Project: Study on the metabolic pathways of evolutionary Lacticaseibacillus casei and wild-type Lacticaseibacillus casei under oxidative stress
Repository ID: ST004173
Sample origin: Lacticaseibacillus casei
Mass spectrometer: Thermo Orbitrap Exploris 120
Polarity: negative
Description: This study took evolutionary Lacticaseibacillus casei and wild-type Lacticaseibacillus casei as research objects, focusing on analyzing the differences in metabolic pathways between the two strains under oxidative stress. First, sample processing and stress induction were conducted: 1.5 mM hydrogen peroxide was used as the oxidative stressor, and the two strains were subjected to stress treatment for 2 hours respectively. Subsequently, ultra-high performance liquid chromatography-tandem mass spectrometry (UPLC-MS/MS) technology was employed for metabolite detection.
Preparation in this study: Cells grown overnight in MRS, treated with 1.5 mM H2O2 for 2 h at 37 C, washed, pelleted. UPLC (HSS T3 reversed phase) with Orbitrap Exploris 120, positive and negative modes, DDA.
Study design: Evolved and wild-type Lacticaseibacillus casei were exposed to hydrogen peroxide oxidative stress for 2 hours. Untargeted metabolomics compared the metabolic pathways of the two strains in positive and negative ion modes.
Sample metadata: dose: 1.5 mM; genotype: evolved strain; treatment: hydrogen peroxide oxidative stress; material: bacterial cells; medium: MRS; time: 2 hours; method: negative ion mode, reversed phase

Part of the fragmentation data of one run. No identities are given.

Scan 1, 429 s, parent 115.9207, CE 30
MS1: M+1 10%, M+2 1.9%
115.9207  999, 99.9258  34

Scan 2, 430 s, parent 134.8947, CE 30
134.8947  999, 117.9177  6

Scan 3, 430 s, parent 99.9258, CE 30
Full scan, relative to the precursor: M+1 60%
99.9258  999, 83.9311  27

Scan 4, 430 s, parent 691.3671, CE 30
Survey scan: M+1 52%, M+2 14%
691.3674  999, 255.2331  525, 661.3553  119, 241.2175  111, 256.2360  87, 152.9961  80, 434.2654  30, 227.2024  24,
99.9253  16

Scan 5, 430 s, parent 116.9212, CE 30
99.9257  999

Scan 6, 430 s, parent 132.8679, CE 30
115.9207  999, 132.8679  269, 100.9336  240

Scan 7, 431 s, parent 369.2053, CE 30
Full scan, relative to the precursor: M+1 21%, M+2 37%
168.9892  999, 300.8099  921, 116.9286  410, 351.0674  230, 301.8101  188, 100.9337  144, 174.8884  140, 188.9434  135,
310.7456  129, 196.8697  124, 96.9697  104, 218.9859  100, 164.8390  100, 254.8280  100, 226.9621  88, 118.9927  82,
300.9026  77, 115.1068  74, 224.0408  67

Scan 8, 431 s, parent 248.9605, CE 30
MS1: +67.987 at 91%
112.9856  999, 226.9512  45, 65.7408  34, 58.8113  32, 54.3176  31, 54.1624  31

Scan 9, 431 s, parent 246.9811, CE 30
246.9812  999, 130.9927  636, 194.0225  24, 237.9910  23, 94.9682  21

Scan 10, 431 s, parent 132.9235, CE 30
115.9207  999, 132.9233  357, 100.9336  246

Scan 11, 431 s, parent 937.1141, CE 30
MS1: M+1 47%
100.9336  999, 144.9236  292, 116.9287  112, 171.0065  92, 152.9958  57, 868.5637  53, 226.9395  39

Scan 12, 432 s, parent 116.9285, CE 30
116.9286  999, 99.9258  21

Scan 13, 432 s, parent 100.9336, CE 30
100.9336  999, 99.9257  12

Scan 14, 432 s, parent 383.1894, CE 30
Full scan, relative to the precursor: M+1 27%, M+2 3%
116.9286  999, 383.1894  387, 117.9287  366, 340.2015  330, 84.9387  251, 112.9855  244, 100.9335  241, 339.1989  125,
99.9256  109, 322.1908  99, 101.9338  97, 85.9387  96, 366.1804  51, 321.1894  40, 216.8534  34, 100.9257  31

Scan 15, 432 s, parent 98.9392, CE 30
98.9391  999, 97.9313  16, 99.0087  7, 98.9069  6

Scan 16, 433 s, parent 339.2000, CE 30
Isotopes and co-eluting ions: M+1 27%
339.1983  999, 199.8504  43, 163.1129  41, 100.9335  20, 134.8947  19, 144.9234  18, 238.8354  17, 73.9191  12,
232.9175  12

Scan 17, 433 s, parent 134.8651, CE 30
134.8668  999, 117.9182  74

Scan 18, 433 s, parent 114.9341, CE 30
114.9340  999, 99.9257  36, 97.9313  23, 71.0138  7

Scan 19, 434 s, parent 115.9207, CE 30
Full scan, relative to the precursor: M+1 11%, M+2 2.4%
115.9207  999, 99.9258  39

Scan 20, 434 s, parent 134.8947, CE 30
134.8946  999, 117.9177  6

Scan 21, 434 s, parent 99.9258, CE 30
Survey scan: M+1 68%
99.9258  999, 83.9310  32, 44.9392  5

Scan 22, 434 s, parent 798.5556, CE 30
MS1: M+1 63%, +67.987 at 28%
116.9286  999, 114.9339  53, 99.9259  35

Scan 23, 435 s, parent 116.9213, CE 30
99.9258  999

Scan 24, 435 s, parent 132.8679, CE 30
115.9207  999, 100.9336  258, 132.8679  206

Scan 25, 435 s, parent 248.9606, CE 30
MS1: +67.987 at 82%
112.9856  999, 102.3877  49, 51.2707  46, 95.6863  42, 153.2386  42

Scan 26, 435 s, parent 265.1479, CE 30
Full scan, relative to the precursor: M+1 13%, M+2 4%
265.1477  999, 96.9601  148

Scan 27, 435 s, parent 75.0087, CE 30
75.0087  999, 72.9931  15

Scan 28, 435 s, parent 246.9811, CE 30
246.9811  999, 130.9925  598, 245.0132  25

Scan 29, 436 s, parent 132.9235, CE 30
115.9207  999, 132.9233  350, 100.9336  237

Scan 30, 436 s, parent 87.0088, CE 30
87.0089  999, 75.8071  40

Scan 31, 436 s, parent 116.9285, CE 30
116.9286  999, 99.9257  22

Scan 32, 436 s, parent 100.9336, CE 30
100.9336  999, 99.9258  15

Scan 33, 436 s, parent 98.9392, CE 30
98.9391  999, 97.9312  14, 99.0085  7

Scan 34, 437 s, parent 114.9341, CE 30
114.9341  999, 99.9257  27, 97.9313  21, 71.0139  7

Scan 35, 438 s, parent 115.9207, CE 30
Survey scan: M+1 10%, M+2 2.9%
115.9207  999, 99.9258  39

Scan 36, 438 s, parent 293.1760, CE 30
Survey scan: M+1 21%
221.1546  999, 236.1051  873, 293.1787  503, 220.1464  257, 96.9603  70, 71.0137  64, 221.1806  61, 134.8953  55,
222.1588  48, 89.0241  45, 193.1583  44, 199.8535  42, 82.9073  41

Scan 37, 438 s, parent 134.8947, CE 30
134.8946  999, 134.8680  23, 134.9219  8

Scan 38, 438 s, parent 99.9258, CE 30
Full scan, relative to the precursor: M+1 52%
99.9258  999, 83.9310  36

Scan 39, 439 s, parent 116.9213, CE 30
99.9257  999

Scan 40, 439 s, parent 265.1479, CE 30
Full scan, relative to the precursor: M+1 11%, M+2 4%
265.1478  999, 96.9601  145
